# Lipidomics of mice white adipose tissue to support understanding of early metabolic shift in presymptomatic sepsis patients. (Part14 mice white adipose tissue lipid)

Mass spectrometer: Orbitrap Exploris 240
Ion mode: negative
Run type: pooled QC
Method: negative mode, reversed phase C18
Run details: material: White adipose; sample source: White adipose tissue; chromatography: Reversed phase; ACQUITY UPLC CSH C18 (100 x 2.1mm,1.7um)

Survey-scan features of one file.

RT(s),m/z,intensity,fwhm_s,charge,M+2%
638,1119.137,1.6e6,21,-,-
638,878.134,7.5e5,15,-,-
638,879.127,5.3e5,16,1,34
638,970.191,5.1e5,16,1,-
638,1121.135,3.6e5,29,-,-
639,803.104,1.1e6,14,-,-
639,897.152,7.1e5,16,-,-
640,1113.148,2.6e5,16,-,-
640,1011.200,1.3e6,13,1,-
640,875.145,1.3e6,16,1,78
640,584.526,7.3e5,10,1,-
640,805.103,7.0e5,12,1,26
640,1129.178,4.3e5,18,-,-
640,1112.101,2.7e5,12,-,-
641,804.106,7.8e5,14,-,-
641,898.152,3.0e5,14,1,-
641,1003.167,2.9e5,10,1,66
642,1146.088,5.3e5,28,-,-
642,1136.064,4.1e5,7,1,-
642,1066.089,2.7e5,8,1,-
643,1138.064,6.0e5,7,1,-
644,788.581,5.2e5,13,1,15
645,1147.091,4.2e5,17,1,71
650,764.581,4.4e5,14,-,-
650,1191.099,2.7e5,19,-,-
650,1192.095,3.3e5,14,1,63
652,705.512,1.7e6,12,1,11
652,801.126,1.3e6,10,1,57
652,935.111,4.0e5,12,-,-
652,777.473,7.8e5,12,-,-
653,891.176,1.6e6,9,1,-
653,773.499,3.6e5,12,1,16
653,787.372,5.1e5,12,-,-
653,796.398,3.5e5,10,1,41
654,810.526,6.4e5,10,1,-
654,936.112,3.7e5,26,-,-
654,819.593,3.2e5,13,1,-
655,704.515,4.4e5,11,-,-
655,951.233,4.0e5,35,1,86
655,937.110,3.9e5,12,-,-
655,206.973,2.6e6,106,1,2
655,1131.133,2.0e6,10,1,-
655,872.497,3.7e5,10,1,-
655,256.955,3.7e5,142,-,-
655,1202.119,2.9e5,11,-,-
655,878.214,2.8e5,24,-,-
656,776.340,1.7e6,14,1,101
656,786.369,1.1e6,13,-,-
656,788.367,7.4e5,13,1,-
656,856.607,6.7e5,13,1,-
656,818.591,5.7e5,14,-,-
656,778.476,4.2e5,12,1,-
657,953.122,2.6e6,11,1,79
657,780.336,6.4e5,14,1,14
657,1031.156,3.6e5,24,-,-
657,210.950,5.0e5,112,-,-
657,1199.119,3.8e5,11,1,93
657,877.214,3.4e5,20,-,-
657,221.025,3.4e5,43,-,-
658,1140.155,7.7e5,24,1,65
658,879.213,2.8e5,16,-,-
659,1088.159,4.6e5,24,-,-
659,750.544,2.3e6,11,1,13
660,1139.154,7.4e5,24,-,-
660,1090.159,4.6e5,26,1,36
660,1063.137,4.2e5,23,1,58
660,1061.138,3.7e5,24,1,-
661,1089.161,4.2e5,23,-,-
662,774.544,1.6e6,11,1,15
663,1162.055,3.8e5,10,1,49
664,1160.055,2.9e5,11,1,-
664,1142.086,2.6e5,15,1,100
669,983.205,4.5e5,11,1,81
669,1188.136,3.1e5,18,-,-
669,1206.061,3.3e5,20,-,-
670,790.596,2.9e5,23,1,-
671,1187.135,3.5e5,20,-,-
671,1189.135,3.3e5,18,1,-
672,1198.030,8.0e5,13,1,72
672,1196.031,5.2e5,13,1,-
672,1207.061,3.7e5,20,1,86
678,1075.166,4.4e5,11,1,22
680,1071.169,1.2e6,11,1,106
681,1006.105,7.3e5,11,-,-
681,976.019,4.7e5,12,-,-
681,674.513,3.0e5,12,1,-
681,1081.141,2.8e5,11,1,70
682,1008.103,4.7e5,11,1,-
682,977.152,1.7e6,11,1,69
683,996.077,2.2e6,11,1,99
683,978.018,7.8e5,11,1,71
683,1010.130,5.7e5,11,1,102
683,977.021,4.5e5,11,-,-
683,1002.097,3.1e5,12,-,-
683,1080.142,2.8e5,11,-,-
683,864.183,2.6e5,9,1,-
684,861.184,6.4e5,11,1,-
684,1007.106,5.8e5,10,-,-
684,949.159,3.9e5,13,1,-
684,789.144,2.6e5,11,1,49
